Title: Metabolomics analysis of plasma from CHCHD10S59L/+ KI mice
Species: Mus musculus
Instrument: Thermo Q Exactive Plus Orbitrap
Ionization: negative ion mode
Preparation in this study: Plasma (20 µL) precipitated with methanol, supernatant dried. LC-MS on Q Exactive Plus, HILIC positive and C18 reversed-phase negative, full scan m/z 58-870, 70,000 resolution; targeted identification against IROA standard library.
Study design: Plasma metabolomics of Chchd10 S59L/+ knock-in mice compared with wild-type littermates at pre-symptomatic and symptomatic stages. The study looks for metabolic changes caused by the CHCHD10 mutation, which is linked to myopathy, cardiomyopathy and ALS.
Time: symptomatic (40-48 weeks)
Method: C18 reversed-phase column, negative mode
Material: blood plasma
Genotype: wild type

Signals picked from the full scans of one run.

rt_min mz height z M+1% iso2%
11.56 323.223 1.9e5 - - -
11.56 431.229 2.1e5 - - -
11.57 416.375 4.6e5 1 26 -
11.57 552.295 4.0e5 1 25 -
11.57 353.197 2.9e5 - - -
11.57 259.192 1.9e5 - - -
11.57 263.166 1.7e5 - - -
11.57 333.208 5.4e5 1 29 -
11.57 251.129 2.5e5 1 18 -
11.58 349.202 6.8e5 1 24 -
11.58 357.248 4.1e5 - - -
11.58 326.234 3.8e5 1 25 -
11.58 227.165 1.0e6 1 13 5
11.59 117.918 8.7e5 - - -
11.59 187.133 7.9e5 1 13 -
11.59 118.926 3.0e5 - - -
11.59 324.143 2.1e5 - - -
11.59 212.165 1.6e5 - - -
11.60 341.234 4.5e5 - - -
11.60 352.250 1.9e5 - - -
11.60 201.149 4.2e5 - - -
11.60 449.255 2.5e5 1 33 -
11.60 257.159 1.7e5 - - -
11.60 373.203 1.7e5 - - -
11.61 343.249 8.4e5 1 21 -
11.61 338.196 4.2e5 1 29 -
11.61 397.187 1.9e5 - - -
11.61 229.181 7.6e5 1 17 -
11.61 157.086 6.1e5 - - -
11.61 290.140 3.8e5 1 20 -
11.61 255.160 3.0e5 - - -
11.61 303.218 2.2e5 - - -
11.61 407.281 2.3e5 - - -
11.61 315.197 2.0e5 - - -
11.61 283.156 1.7e5 - - -
11.61 620.321 1.6e5 1 38 -
11.62 387.239 4.5e5 1 20 -
11.62 118.926 2.8e5 - - -
11.62 211.134 2.1e5 - - -
11.62 213.149 9.9e5 1 13 -
11.63 475.268 3.3e5 1 26 -
11.63 281.137 1.6e5 - - -
11.63 167.143 2.0e5 - - -
11.63 741.095 1.6e5 1 39 -
11.64 351.180 5.1e5 1 17 -
11.64 383.244 2.0e5 - - -
11.64 342.229 1.8e5 1 24 -
11.65 451.271 6.0e5 1 27 -
11.65 117.918 8.2e5 - - -
11.65 395.206 3.7e5 1 23 -
11.65 293.213 2.6e5 1 27 -
11.65 511.248 2.6e5 1 32 -
11.66 311.223 1.0e6 1 21 -
11.66 379.211 2.5e5 1 24 -
11.66 389.255 2.1e5 - - -
11.66 395.292 1.8e5 - - -
11.67 307.192 8.6e5 - - -
11.67 245.176 2.0e5 - - -
11.67 381.192 1.7e5 - - -
11.67 118.926 2.8e5 - - -
11.67 208.098 1.8e5 - - -
11.67 237.150 1.7e5 - - -
11.68 225.149 4.5e5 1 14 -
11.69 197.118 1.9e5 - - -
11.69 353.234 9.0e5 - - -
11.69 254.176 2.9e5 1 14 -
11.69 477.250 2.7e5 1 32 -
11.70 556.327 3.1e5 1 31 -
11.70 421.223 2.4e5 1 28 -
11.71 241.145 3.3e5 - - -
11.71 354.238 1.7e5 - - -
11.71 273.208 6.3e5 1 16 -
11.71 118.926 2.9e5 - - -
11.71 282.208 2.0e5 - - -
11.71 419.206 1.6e5 - - -
11.72 351.218 6.2e5 - - -
11.72 357.208 1.7e5 - - -
11.72 316.250 9.4e5 1 17 -
11.72 251.165 1.6e5 - - -
11.73 193.086 3.7e5 - - -
11.73 411.238 2.3e5 - - -
11.73 114.989 1.9e5 - - -
11.73 313.203 1.8e5 - - -
11.73 355.069 1.7e5 - - -
11.73 287.082 1.6e5 - - -
11.73 257.049 8.8e5 1 8 -
11.73 554.311 6.5e5 1 33 -
11.73 286.052 3.2e5 - - -
11.73 423.057 1.6e5 - - -
11.73 295.192 1.6e5 - - -
11.74 343.261 2.1e5 - - -
11.74 342.229 1.9e5 1 28 -
11.75 430.253 1.8e5 - - -
11.75 499.172 6.2e5 1 22 -
11.75 421.156 5.9e5 1 31 33
11.75 517.131 2.5e5 1 30 -
11.75 315.218 2.1e5 - - -
11.75 511.249 3.4e5 1 44 -
11.75 255.124 1.7e5 - - -
11.76 351.180 4.2e5 1 19 -
